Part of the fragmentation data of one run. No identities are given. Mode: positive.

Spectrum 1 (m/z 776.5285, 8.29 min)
mz: [495.2605, 551.3246, 607.3781, 116.1065, 439.2067, 608.3926, 109.0729, 663.4594, 496.2589, 113.1122, 552.3345, 495.3141, 497.2646, 664.4534, 774.5475, 116.1338, 219.1769, 113.9669, 473.0775, 114.0931, 347.2132, 118.0831]
intensity: [999, 647, 398, 375, 371, 352, 341, 329, 283, 237, 234, 226, 222, 207, 207, 199, 195, 180, 176, 168, 168, 165]

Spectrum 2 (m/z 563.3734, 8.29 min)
mz: [563.3788, 561.3929, 274.0298, 514.4021, 561.3109, 389.2592, 427.2935, 536.1141, 417.2160, 502.7366, 324.1337, 379.2593, 434.2873, 439.1955, 560.4779, 560.3837, 521.3911, 481.2424, 519.3570, 462.2525, 555.4286, 282.1915]
intensity: [999, 212, 193, 193, 177, 161, 161, 161, 153, 150, 138, 134, 126, 126, 126, 110, 106, 87, 87, 79, 79, 75]

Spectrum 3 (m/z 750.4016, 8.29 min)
mz: [711.3798, 709.3833, 685.4357, 710.3880, 693.3439, 692.4249, 686.4343, 691.4113, 551.3364, 712.3787, 655.3063, 489.1667, 708.1696, 692.9366, 720.3701, 153.0741, 620.3853, 674.4659, 694.3463, 695.3688, 642.2134, 747.5299]
intensity: [999, 921, 849, 531, 458, 386, 282, 197, 184, 184, 166, 148, 140, 129, 129, 127, 124, 124, 124, 124, 122, 122]

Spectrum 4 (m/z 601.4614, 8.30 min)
mz: [601.4604, 599.4902, 562.3732, 375.2577, 581.0709, 599.3579, 146.0135, 456.1317, 366.9987, 506.2768, 329.1478, 213.1574, 464.8661, 122.0962, 138.1238, 571.4530, 255.1416, 327.1180, 328.1595, 329.1746, 525.7033, 213.1167]
intensity: [999, 176, 145, 127, 127, 125, 122, 120, 117, 115, 110, 107, 107, 102, 102, 102, 89, 89, 87, 87, 87, 84]

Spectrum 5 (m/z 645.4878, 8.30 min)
mz: [645.4916, 268.1961, 67.8894, 265.1409, 310.0285, 207.0070, 409.1566, 445.0121, 487.3258, 121.0975, 604.4020, 251.9533, 603.4218, 369.1217, 472.4668, 240.9615, 643.3027, 642.4260, 606.1354, 132.1020, 642.3691, 430.8262]
intensity: [999, 237, 201, 180, 176, 164, 160, 160, 160, 151, 151, 147, 147, 143, 143, 139, 139, 135, 131, 127, 123, 119]

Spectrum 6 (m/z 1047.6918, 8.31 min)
mz: [385.2433, 692.4144, 691.9193, 692.9138, 691.4113, 386.2467, 386.3434, 273.1194, 693.4175, 160.9935, 647.4277, 387.2454, 693.9169, 663.4760, 704.3596, 383.2806, 496.2732, 384.2777, 350.4209, 663.4641, 648.4125, 694.4012]
intensity: [999, 321, 301, 281, 234, 195, 191, 171, 164, 121, 114, 105, 103, 88, 82, 79, 72, 67, 64, 64, 63, 63]

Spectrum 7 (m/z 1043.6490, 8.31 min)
mz: [691.9100, 692.9059, 691.4093, 692.4109, 693.4175, 385.2450, 647.4196, 720.3801, 648.4280, 662.4285, 693.9203, 662.4413, 382.4058, 721.3797, 382.3545, 664.4575, 495.2534, 694.4133, 665.3086, 386.2361, 690.8931, 706.3523]
intensity: [999, 931, 878, 813, 701, 586, 377, 326, 301, 227, 209, 206, 177, 171, 150, 142, 135, 135, 130, 128, 128, 128]

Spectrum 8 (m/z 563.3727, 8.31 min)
mz: [563.3763, 561.3889, 560.3798, 436.7749, 408.2954, 331.2093, 549.8320, 560.4632, 561.3211, 170.0434, 466.2532, 492.2769, 165.1428, 295.2276, 559.4082, 243.1198, 429.2784, 301.2254, 278.1900, 142.9560, 442.2955, 558.2413]
intensity: [999, 357, 321, 177, 159, 155, 133, 123, 123, 119, 112, 112, 108, 105, 101, 97, 97, 94, 90, 83, 83, 83]

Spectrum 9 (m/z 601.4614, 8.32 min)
mz: [601.4639, 337.1327, 520.2234, 173.1618, 561.3920, 599.4702, 389.2664, 563.4453, 189.0853, 219.1679, 544.5990, 483.3927, 599.4339, 171.1171, 329.1660, 380.2520, 507.6079, 120.0834, 187.0355, 487.3352, 559.3806, 542.3533]
intensity: [999, 154, 142, 133, 133, 133, 130, 127, 124, 124, 118, 115, 115, 112, 112, 112, 109, 106, 106, 106, 106, 103]

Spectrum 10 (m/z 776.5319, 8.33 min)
mz: [495.2647, 439.1977, 607.3907, 551.3228, 114.0886, 109.0730, 116.1047, 663.4583, 327.0785, 608.3944, 440.2127, 223.0628, 621.4066, 774.4936, 358.7676, 383.1330, 465.2912, 553.2679, 98.0786, 256.2365, 772.9952, 269.8023]
intensity: [999, 720, 606, 532, 515, 349, 323, 314, 310, 301, 257, 227, 222, 222, 218, 218, 209, 209, 205, 205, 205, 201]

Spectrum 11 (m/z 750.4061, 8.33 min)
mz: [685.4372, 709.3787, 710.3819, 686.4338, 711.3804, 695.3428, 693.3456, 333.0703, 687.4408, 709.1874, 535.2707, 696.3509, 254.1095, 145.0843, 649.2990, 551.3454, 691.9099, 704.3392, 712.3901, 730.9349, 313.1801, 416.7809]
intensity: [999, 860, 416, 403, 321, 235, 189, 178, 178, 132, 124, 115, 113, 109, 107, 105, 103, 103, 103, 103, 101, 101]

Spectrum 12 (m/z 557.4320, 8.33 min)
mz: [557.4377, 512.5661, 528.7380, 554.8842, 473.3499, 119.9526, 484.2114, 555.3246, 554.3827, 133.1105, 385.1072, 483.4146, 522.9326, 554.6217, 273.1670, 440.4182, 443.3176, 555.3766, 555.4369, 129.0657, 441.4338, 195.1016]
intensity: [999, 118, 98, 98, 93, 91, 91, 87, 84, 80, 80, 80, 80, 80, 78, 75, 73, 71, 71, 69, 69, 64]

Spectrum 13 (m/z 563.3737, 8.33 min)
mz: [563.3737, 525.3084, 394.0483, 390.2645, 109.0989, 213.1109, 209.1662, 123.1166, 561.4911, 561.3801, 448.2975, 311.2774, 447.4172, 171.0807, 175.8911, 264.2279, 272.8086, 335.1403, 560.3880, 438.7657, 506.2879, 560.4493]
intensity: [999, 244, 169, 150, 134, 131, 128, 119, 119, 115, 112, 109, 106, 103, 103, 103, 103, 103, 103, 100, 97, 97]

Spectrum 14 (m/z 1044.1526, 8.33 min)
mz: [691.9150, 691.4121, 692.4110, 693.4073, 692.9117, 647.4146, 648.4302, 662.4399, 383.2696, 694.4203, 592.3572, 495.2757, 693.9160, 383.3185, 700.4045, 385.2416, 722.3856, 724.3741, 649.4105, 380.2920, 664.3176, 720.3721]
intensity: [999, 970, 550, 418, 390, 284, 234, 215, 194, 171, 129, 125, 125, 122, 107, 105, 102, 101, 96, 93, 93, 93]

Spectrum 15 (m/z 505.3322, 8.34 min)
mz: [505.3322, 251.0460, 391.2048, 173.1278, 245.1911, 392.1581, 260.1671, 171.0676, 235.8907, 184.1072, 285.2186, 274.1449, 502.3805, 277.7156, 307.1057, 363.1786, 160.1173, 417.2646, 503.3188, 371.2511, 421.2176, 220.2507]
intensity: [999, 265, 171, 165, 165, 162, 158, 155, 155, 152, 152, 149, 145, 133, 129, 129, 123, 123, 123, 120, 113, 110]

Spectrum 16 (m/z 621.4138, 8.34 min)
mz: [621.4082, 619.4003, 573.3742, 217.1131, 365.2926, 95.0898, 619.4537, 618.4260, 515.5851, 266.1012, 507.2537, 619.8596, 311.2774, 580.3564, 359.1052, 557.0148, 561.3213, 578.4210, 240.9585, 617.6019, 618.1363, 338.3508]
intensity: [999, 350, 196, 175, 157, 153, 153, 150, 143, 139, 136, 132, 125, 125, 121, 121, 121, 121, 114, 111, 107, 103]

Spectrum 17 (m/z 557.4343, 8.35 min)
mz: [557.4407, 554.8558, 554.3730, 555.8315, 283.2689, 239.0836, 176.1255, 177.1048, 330.2067, 555.8643, 555.6016, 555.2029, 555.4680, 469.2966, 534.8101, 147.1243, 315.2050, 473.3541, 300.2658, 504.7955, 555.3992, 333.1573]
intensity: [999, 241, 174, 120, 118, 115, 113, 113, 102, 100, 92, 90, 90, 87, 87, 85, 85, 85, 79, 79, 79, 77]

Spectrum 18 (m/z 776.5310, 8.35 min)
mz: [495.2672, 551.3222, 440.2092, 607.3832, 439.2052, 496.2725, 114.0931, 608.3787, 608.4100, 663.4407, 774.1795, 383.1374, 109.0739, 112.0772, 429.9508, 115.0915, 162.0775, 188.1121, 116.1358, 219.1678, 552.3303, 664.4476]
intensity: [999, 714, 608, 556, 406, 360, 349, 334, 270, 267, 259, 255, 229, 229, 214, 195, 192, 188, 184, 184, 184, 184]

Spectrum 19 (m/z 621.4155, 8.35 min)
mz: [621.4189, 619.4040, 235.1789, 183.1039, 107.0895, 408.2512, 183.9613, 311.3054, 579.3411, 345.1871, 470.2543, 619.4403, 552.3505, 482.7494, 618.4577, 242.9584, 521.3860, 619.4877, 445.3648, 271.1475, 207.1015, 563.3223]
intensity: [999, 149, 146, 138, 132, 129, 126, 118, 118, 112, 112, 112, 107, 104, 101, 98, 95, 95, 93, 90, 84, 84]

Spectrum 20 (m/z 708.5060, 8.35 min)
mz: [439.1994, 495.2685, 551.3231, 647.4155, 661.4561, 706.4887, 607.3805, 692.4163, 383.1246, 496.2948, 648.2797, 669.4572, 688.3267, 664.4332, 687.4830, 691.4843, 664.3071, 705.4598, 706.7510, 475.6693, 554.1903, 649.3291]
intensity: [999, 687, 500, 500, 500, 423, 409, 361, 354, 347, 333, 333, 333, 326, 319, 319, 305, 298, 291, 284, 284, 284]

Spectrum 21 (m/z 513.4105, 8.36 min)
mz: [513.4096, 511.4091, 223.0686, 255.2051, 475.3221, 163.1486, 173.1355, 373.6516, 217.1893, 132.0425, 382.6541, 427.8198, 493.4699, 510.3701, 306.1471, 510.4966, 347.1535, 288.1740, 471.2994, 511.3700, 319.7942, 308.9675]
intensity: [999, 132, 121, 119, 114, 112, 105, 103, 98, 94, 94, 94, 91, 91, 89, 89, 87, 84, 84, 84, 82, 78]

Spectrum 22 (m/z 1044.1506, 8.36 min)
mz: [691.4109, 691.9091, 692.4099, 647.4199, 692.9155, 693.4142, 648.4291, 591.3566, 720.3824, 722.3729, 693.9225, 706.3666, 648.2733, 706.3206, 721.3815, 536.8603, 723.3434, 1040.6678, 608.2426, 380.3615, 475.3177, 384.2560]
intensity: [999, 687, 620, 469, 349, 277, 214, 190, 181, 171, 149, 130, 128, 126, 126, 122, 110, 110, 108, 106, 106, 104]

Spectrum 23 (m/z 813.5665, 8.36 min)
mz: [150.1256, 151.1271, 811.5268, 149.1110, 686.4558, 137.0871, 156.0830, 83.8866, 439.1591, 495.2678, 137.1174, 356.0958, 153.1379, 299.0565, 496.3037, 150.0964, 152.1434, 551.3329, 132.0768, 810.0112, 152.0709, 319.2818]
intensity: [999, 199, 197, 120, 118, 115, 108, 106, 104, 102, 100, 100, 97, 97, 97, 95, 95, 95, 93, 93, 91, 91]

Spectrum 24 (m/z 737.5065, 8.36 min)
mz: [495.2644, 737.5001, 607.3946, 735.4804, 608.3905, 551.3300, 664.4643, 663.4536, 685.4261, 408.2552, 734.4473, 733.5240, 691.4163, 694.4026, 733.7947, 393.9731, 693.4064, 722.3342, 383.1490, 664.2899, 735.8344, 440.2176]
intensity: [999, 578, 559, 488, 403, 397, 391, 373, 373, 343, 325, 313, 307, 289, 283, 277, 277, 277, 271, 271, 271, 265]

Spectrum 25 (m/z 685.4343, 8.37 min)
mz: [685.4350, 685.3409]
intensity: [999, 7]

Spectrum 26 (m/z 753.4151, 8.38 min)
mz: [685.4315, 710.3792, 686.4335, 711.3790, 94.0640, 709.3656, 709.3742, 647.4226, 712.3717, 691.4144, 687.4385, 691.8979, 694.3619, 749.5018, 93.0549, 95.0702, 693.3799, 720.3750, 331.7814, 495.2571, 528.3619, 551.3279]
intensity: [999, 539, 532, 338, 335, 248, 229, 180, 152, 143, 137, 130, 127, 127, 118, 107, 104, 95, 93, 93, 90, 88]

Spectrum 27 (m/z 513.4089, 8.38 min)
mz: [513.4065, 262.7961, 474.1939, 468.3134, 289.7842, 303.3532, 475.3041, 138.0956, 345.1534, 185.1129, 510.3390, 511.3988, 107.0873, 510.4046, 237.2189, 385.2863, 158.0985, 219.2029, 293.2266, 215.1464, 398.2349, 307.8067]
intensity: [999, 144, 144, 141, 138, 135, 135, 132, 132, 129, 120, 120, 117, 114, 111, 108, 103, 103, 103, 97, 97, 94]

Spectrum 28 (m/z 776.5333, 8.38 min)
mz: [495.2638, 439.1996, 383.1390, 552.3285, 607.3942, 114.0892, 496.2709, 116.1121, 663.4487, 551.3217, 608.3868, 553.3376, 357.1139, 108.0783, 693.5419, 110.0613, 445.7718, 118.1215, 247.0392, 113.0718, 327.0837, 773.8518]
intensity: [999, 900, 424, 410, 373, 363, 315, 311, 311, 294, 263, 240, 212, 198, 188, 175, 175, 171, 171, 168, 168, 161]

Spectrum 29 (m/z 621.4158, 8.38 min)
mz: [621.4205, 619.4130, 408.9185, 77.0620, 134.1088, 332.1876, 223.1129, 315.1799, 344.1705, 582.4911, 568.3780, 537.3763, 505.3137, 508.5402, 602.2159, 485.4157, 540.3563, 604.5040, 563.4160, 578.4247, 445.2551, 603.6283]
intensity: [999, 252, 154, 151, 148, 148, 142, 133, 127, 127, 119, 116, 110, 107, 107, 104, 104, 104, 101, 101, 98, 98]

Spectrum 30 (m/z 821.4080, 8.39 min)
mz: [158.0973, 685.4302, 162.1253, 686.4433, 161.1066, 817.5674, 159.0987, 495.2604, 688.4355, 164.1443, 439.1903, 687.4355, 144.0717, 163.1295, 688.9108, 159.1639, 227.2048, 145.0886, 417.2394, 818.1878, 160.1207, 164.1032]
intensity: [999, 949, 419, 404, 284, 163, 145, 124, 123, 119, 113, 104, 92, 92, 84, 81, 77, 76, 76, 76, 74, 72]

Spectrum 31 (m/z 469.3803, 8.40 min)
mz: [469.3799, 244.1975, 183.0605, 467.8096, 264.1724, 151.1590, 296.2609, 184.8936, 104.9702, 215.1814, 367.3300, 227.1775, 467.4265, 392.2953, 467.0608, 109.0987, 166.0082, 467.3491, 236.1441, 369.2589, 214.1666, 429.2984]
intensity: [999, 390, 382, 382, 367, 359, 351, 320, 312, 312, 312, 304, 304, 289, 289, 281, 281, 273, 250, 250, 242, 242]

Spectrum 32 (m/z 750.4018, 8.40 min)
mz: [685.4316, 709.3727, 711.3769, 686.4323, 710.3740, 712.3767, 693.3408, 647.4352, 695.3483, 135.0693, 423.7369, 539.0939, 443.2372, 687.4265, 495.2692, 551.3257, 367.3795, 269.0928, 554.3723, 660.3602, 746.4969, 251.0923]
intensity: [999, 860, 620, 406, 282, 245, 193, 166, 163, 141, 139, 139, 136, 136, 129, 129, 126, 114, 114, 111, 111, 109]

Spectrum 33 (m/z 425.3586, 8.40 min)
mz: [425.3539, 423.3279, 345.6564, 407.2939, 420.0290, 263.9912, 353.6714, 75.9079, 278.0800, 370.0587, 423.2024, 345.0498, 423.0202, 173.1275, 232.0664, 266.0325, 215.0325, 295.1690, 131.0789, 162.1255, 375.2379, 354.6732]
intensity: [999, 949, 425, 371, 280, 271, 262, 253, 249, 249, 249, 240, 235, 230, 230, 230, 226, 217, 203, 203, 199, 194]

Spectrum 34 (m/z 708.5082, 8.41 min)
mz: [495.2643, 705.4764, 607.3934, 551.3206, 687.4365, 439.1975, 685.9101, 687.4793, 363.1610, 122.0982, 706.5099, 441.2213, 525.4744, 441.4581, 555.2068, 637.4039, 553.2294, 706.8088, 706.9670, 479.2348, 496.2762, 561.3344]
intensity: [999, 676, 579, 463, 426, 420, 390, 390, 353, 329, 317, 299, 292, 286, 280, 274, 268, 268, 268, 262, 262, 262]

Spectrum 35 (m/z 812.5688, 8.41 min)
mz: [150.1255, 151.1241, 147.0908, 148.1108, 809.2002, 608.4103, 149.1158, 68.0271, 106.8897, 551.3257, 58.9655, 307.1017, 207.0354, 685.4470, 431.7680, 123.8994, 119.8652, 135.1040, 607.3994, 686.4377, 771.5004, 778.4874]
intensity: [999, 291, 246, 216, 197, 190, 160, 138, 138, 134, 131, 129, 124, 124, 122, 120, 117, 115, 113, 113, 113, 113]

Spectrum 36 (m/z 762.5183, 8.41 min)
mz: [495.2592, 551.3242, 439.1982, 552.3212, 663.4462, 607.3798, 440.1952, 725.3712, 496.2572, 117.0943, 543.8737, 642.4287, 431.2595, 102.1290, 439.4280, 423.7738, 669.9592, 227.0995, 384.1519, 759.6136, 545.6807, 613.4135]
intensity: [999, 895, 568, 513, 395, 377, 313, 313, 300, 281, 281, 281, 254, 245, 241, 236, 236, 227, 223, 218, 209, 204]

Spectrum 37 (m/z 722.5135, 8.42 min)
mz: [685.4344, 686.4379, 495.2648, 439.2047, 551.3236, 496.2669, 608.3893, 607.3836, 552.3387, 383.1389, 440.2106, 664.4467, 327.0743, 722.5090, 663.4523, 703.4480]
intensity: [999, 173, 125, 72, 63, 58, 48, 47, 37, 32, 20, 17, 14, 11, 10, 10]

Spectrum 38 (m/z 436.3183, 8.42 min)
mz: [436.3190, 380.2586, 420.2877, 406.2737, 421.2960, 351.2158, 364.2240, 404.2505, 365.2351, 381.2576, 352.2191, 379.2426, 337.1985, 407.2776, 382.2647, 423.4222, 265.1572, 363.2451, 308.1695, 338.1933, 379.0071, 232.1881]
intensity: [999, 188, 147, 60, 58, 49, 44, 43, 40, 38, 37, 34, 31, 30, 23, 23, 23, 21, 21, 21, 21, 21]

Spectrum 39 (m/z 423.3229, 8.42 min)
mz: [423.3233, 407.2935, 391.2610, 408.2987, 393.2722, 377.2415, 365.2545, 191.1492, 391.3111, 278.0851, 394.2814, 62.9528, 173.1382, 352.6783, 363.2287, 47.0098, 185.1322, 250.1747, 230.7951, 189.9703, 236.0986, 233.1292]
intensity: [999, 329, 134, 110, 105, 94, 69, 54, 54, 48, 47, 43, 43, 39, 39, 39, 39, 39, 37, 36, 36, 35]

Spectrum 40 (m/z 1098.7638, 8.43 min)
mz: [436.3203, 437.3239, 438.3258, 441.3205, 685.4387, 439.3310, 280.3287, 428.0711, 174.2242, 484.8115, 195.1961, 437.2501, 436.0830, 421.3687, 164.1570, 246.0021, 295.0089, 266.9785, 279.9423, 320.8772, 129.9831, 243.8621]
intensity: [999, 394, 110, 23, 20, 17, 14, 14, 14, 14, 13, 13, 12, 12, 12, 12, 12, 11, 11, 11, 11, 11]

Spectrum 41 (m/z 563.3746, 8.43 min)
mz: [563.3754, 561.3895, 521.3870, 236.0680, 432.6626, 519.3657, 261.1278, 371.2318, 561.5154, 395.1553, 560.3951, 561.4852, 133.0853, 210.1345, 249.1117, 541.5423, 468.8829, 521.3225, 465.5316, 149.1350, 543.2296, 283.1450]
intensity: [999, 450, 204, 175, 173, 141, 130, 130, 127, 125, 125, 125, 119, 116, 116, 116, 113, 113, 110, 108, 105, 102]

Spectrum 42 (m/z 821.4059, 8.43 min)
mz: [685.4335, 158.0960, 161.1071, 162.1258, 686.4391, 163.1193, 607.3731, 687.4407, 311.9485, 511.7238, 143.0703, 142.0674, 163.1355, 164.1433, 808.2393, 83.1172, 493.3198, 159.0978, 156.1404, 160.1298, 390.2763, 677.9279]
intensity: [999, 652, 490, 437, 312, 178, 152, 152, 131, 119, 107, 105, 105, 105, 103, 101, 100, 98, 96, 96, 96, 96]

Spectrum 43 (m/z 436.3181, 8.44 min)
mz: [436.3209, 380.2532, 420.2908, 406.2719, 351.2197, 421.2934, 364.2294, 324.1955, 381.2592, 365.2276, 378.2481, 407.2743, 350.1970, 422.3023, 238.0294, 382.2651, 228.0579, 375.7711, 337.2029, 345.2430, 109.0990, 135.0905]
intensity: [999, 179, 72, 66, 57, 49, 39, 37, 37, 25, 25, 21, 20, 18, 12, 12, 12, 12, 12, 12, 11, 11]

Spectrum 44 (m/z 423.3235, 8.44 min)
mz: [423.3260, 407.2914, 409.3068, 351.2289, 391.2612, 352.6692, 393.2828, 408.2965, 394.2857, 365.2663, 392.2709, 150.1358, 401.4676, 325.1423, 294.1414, 345.1765, 394.0016, 238.0509, 346.1571, 222.0178, 121.0714, 311.8117]
intensity: [999, 312, 75, 63, 59, 57, 55, 55, 50, 45, 45, 37, 35, 33, 33, 33, 32, 32, 31, 30, 29, 29]

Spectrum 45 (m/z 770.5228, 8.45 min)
mz: [108.0796, 551.3201, 109.0784, 685.4396, 236.0224, 686.4296, 219.1770, 495.2671, 692.4695, 749.4874, 438.7619, 299.2049, 358.9866, 437.0459, 437.7577, 748.5069, 479.1228, 54.0561, 115.0660, 213.1373, 110.0762, 175.9547]
intensity: [999, 225, 205, 180, 132, 130, 122, 118, 115, 113, 111, 109, 109, 109, 107, 107, 103, 101, 101, 101, 97, 97]

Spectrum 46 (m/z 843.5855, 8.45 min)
mz: [755.4950, 756.5027, 685.4243, 185.1131, 843.5807, 727.4792, 813.5671, 757.5171, 153.0471, 158.9911, 178.1552, 182.1143, 178.1234, 841.6061, 186.1357, 243.1387, 676.3851, 186.1096, 787.5342, 123.0350, 718.4301, 182.1922]
intensity: [999, 802, 578, 465, 325, 321, 321, 265, 233, 233, 217, 205, 201, 201, 197, 193, 193, 189, 189, 185, 185, 180]

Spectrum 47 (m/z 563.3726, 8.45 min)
mz: [563.3754, 561.3935, 523.3298, 111.1186, 95.0860, 466.3741, 123.0416, 161.0986, 475.2316, 271.1315, 560.3932, 226.9591, 362.1613, 487.2253, 291.3014, 310.3058, 520.4463, 533.0126, 341.1282, 510.3294, 524.3314, 525.4393]
intensity: [999, 263, 138, 121, 112, 110, 106, 106, 100, 95, 95, 93, 93, 93, 89, 89, 89, 89, 87, 87, 87, 85]

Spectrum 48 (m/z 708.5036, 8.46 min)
mz: [439.2043, 496.2729, 385.1895, 705.4873, 557.3348, 663.4440, 607.3761, 659.1401, 551.3318, 147.0159, 440.2006, 497.3291, 144.1055, 343.1825, 546.3566, 702.1191, 60.0250, 619.4587, 658.4453, 341.1502, 495.2675, 689.4402]
intensity: [999, 691, 616, 597, 551, 551, 523, 485, 476, 467, 448, 448, 429, 429, 429, 429, 420, 420, 420, 411, 411, 411]

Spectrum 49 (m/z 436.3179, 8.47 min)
mz: [436.3145, 380.2473, 307.2871, 286.0326, 406.2667, 381.2431, 364.2147, 135.1174, 138.1800, 394.9575, 259.9327, 420.2906, 407.2787, 100.0751, 231.0219, 255.8511, 227.1089, 177.1631, 311.1967, 379.4024, 403.8196, 433.7513]
intensity: [999, 560, 284, 276, 267, 254, 250, 241, 220, 220, 215, 215, 211, 207, 207, 207, 202, 198, 198, 194, 194, 190]

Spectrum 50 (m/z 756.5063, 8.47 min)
mz: [94.0632, 685.4271, 686.4478, 685.5308, 351.2076, 696.3478, 752.5358, 756.4987, 296.1586, 337.0450, 525.4206, 409.1124, 687.4672, 148.1135, 417.2564, 343.0089, 436.1721, 519.2432, 701.3644, 712.3995, 331.1261, 667.1197]
intensity: [999, 650, 570, 292, 278, 278, 264, 259, 236, 236, 236, 226, 226, 221, 221, 217, 217, 217, 217, 217, 207, 207]

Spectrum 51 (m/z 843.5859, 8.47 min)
mz: [755.4966, 756.4952, 185.1069, 843.5923, 727.5541, 757.4840, 182.1920, 841.5793, 159.0788, 686.4275, 226.9402, 525.3339, 532.1531, 701.4759, 179.1156, 253.8811, 509.3852, 178.1553, 184.1119, 498.3945, 727.4935, 841.5015]
intensity: [999, 479, 394, 270, 223, 217, 206, 200, 194, 194, 159, 156, 156, 153, 150, 150, 150, 147, 144, 141, 138, 138]

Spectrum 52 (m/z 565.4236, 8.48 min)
mz: [563.3759, 565.4230, 562.3994, 562.1232, 256.1696, 523.3196, 563.1760, 475.3092, 158.9684, 292.1238, 94.9016, 109.1063, 122.0994, 300.9147, 118.0700, 245.9896, 523.4060, 328.3828, 369.1639, 513.3324, 226.9508, 521.3805]
intensity: [999, 302, 182, 146, 136, 136, 136, 133, 131, 131, 125, 125, 125, 125, 123, 123, 120, 115, 115, 115, 113, 113]

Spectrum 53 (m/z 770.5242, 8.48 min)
mz: [108.0797, 109.0750, 685.4390, 122.0918, 158.9643, 495.2580, 457.3399, 562.4913, 158.0937, 214.9833, 439.2870, 505.4264, 62.0135, 536.3902, 540.8061, 686.4849, 767.6533, 226.9630, 383.1391, 715.4962, 697.8057, 765.8235]
intensity: [999, 534, 376, 316, 307, 307, 256, 252, 239, 239, 239, 235, 218, 218, 213, 209, 205, 201, 201, 201, 196, 196]

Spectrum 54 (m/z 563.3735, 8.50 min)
mz: [563.3709, 561.3962, 560.4993, 449.2302, 560.3889, 393.1552, 450.2269, 338.1036, 457.2968, 523.3277, 289.9538, 385.9118, 525.3562, 153.0886, 171.0779, 464.4238, 561.8537, 303.2043, 521.3720, 151.1493, 310.2456, 427.0706]
intensity: [999, 579, 333, 292, 280, 240, 205, 202, 181, 172, 155, 152, 152, 149, 146, 146, 137, 134, 134, 131, 131, 131]

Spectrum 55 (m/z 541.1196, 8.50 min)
mz: [541.1217, 539.2087, 138.1354, 473.4187, 332.8266, 539.4302, 301.0594, 469.3955, 135.1180, 253.1899, 124.0879, 147.0687, 337.2201, 129.9838, 426.3799, 174.1321, 184.1097, 481.4206, 123.0855, 302.0652, 149.0595, 213.1572]
intensity: [999, 453, 376, 376, 369, 347, 333, 333, 326, 326, 319, 319, 319, 305, 305, 298, 298, 298, 290, 290, 283, 283]

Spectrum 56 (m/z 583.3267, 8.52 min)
mz: [583.3287, 581.3629, 581.4895, 322.3546, 540.3197, 563.3881, 211.1106, 105.0641, 135.1064, 320.8698, 581.2750, 244.1355, 440.5305, 265.0727, 273.1931, 315.1766, 127.0295, 213.1049, 469.2489, 332.2313, 126.1361, 262.2158]
intensity: [999, 211, 156, 148, 135, 130, 117, 114, 114, 114, 112, 109, 109, 104, 104, 104, 101, 101, 101, 99, 96, 96]

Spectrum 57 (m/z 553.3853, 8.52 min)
mz: [553.3848, 551.3602, 511.3798, 550.6245, 360.0391, 238.1734, 550.6371, 449.3765, 516.3170, 433.3414, 527.6991, 551.6268, 123.1076, 123.0878, 334.7757, 201.0990, 539.6028, 550.5413, 226.0541, 268.0037, 191.1736, 171.1091]
intensity: [999, 280, 273, 232, 204, 194, 187, 183, 183, 180, 180, 176, 162, 159, 159, 156, 156, 156, 152, 152, 149, 145]

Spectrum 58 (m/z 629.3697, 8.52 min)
mz: [629.3766, 134.0697, 627.3793, 311.2736, 590.1689, 314.2126, 308.1247, 627.5735, 627.7829, 357.2723, 115.1128, 610.2090, 201.1582, 601.3619, 399.2446, 576.2587, 609.4766, 404.2153, 497.2898, 625.8943, 627.4738, 363.1613]
intensity: [999, 143, 139, 132, 130, 126, 123, 119, 115, 108, 106, 106, 104, 104, 101, 99, 99, 97, 97, 97, 95, 93]

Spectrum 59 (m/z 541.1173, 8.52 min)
mz: [497.2700, 541.1176, 538.3737, 498.2878, 441.2132, 96.9562, 539.4317, 497.3083, 148.9502, 153.0837, 235.2398, 441.2420, 105.0723, 295.2035, 368.1700, 93.0646, 500.2664, 299.2732, 538.5210, 232.1818, 522.4406, 175.1421]
intensity: [999, 564, 393, 378, 310, 285, 285, 280, 274, 269, 269, 264, 259, 254, 254, 248, 243, 238, 233, 228, 228, 217]

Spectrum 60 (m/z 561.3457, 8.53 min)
mz: [393.1534, 242.8466, 339.2993, 449.2065, 558.4475, 559.4648, 457.9909, 310.3122, 557.8460, 442.3496, 471.3769, 521.3759, 252.1459, 558.3632, 450.2194, 145.1033, 409.3415, 453.4446, 462.2218, 559.3879, 112.9830, 127.1148]
intensity: [999, 662, 662, 662, 652, 620, 579, 568, 568, 558, 558, 536, 515, 515, 505, 484, 484, 484, 473, 473, 463, 463]

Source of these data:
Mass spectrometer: maXis
Run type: standard
Extract: methanol
Dose: 10 µM
Dataset: NIH Pharmacologically Active Library
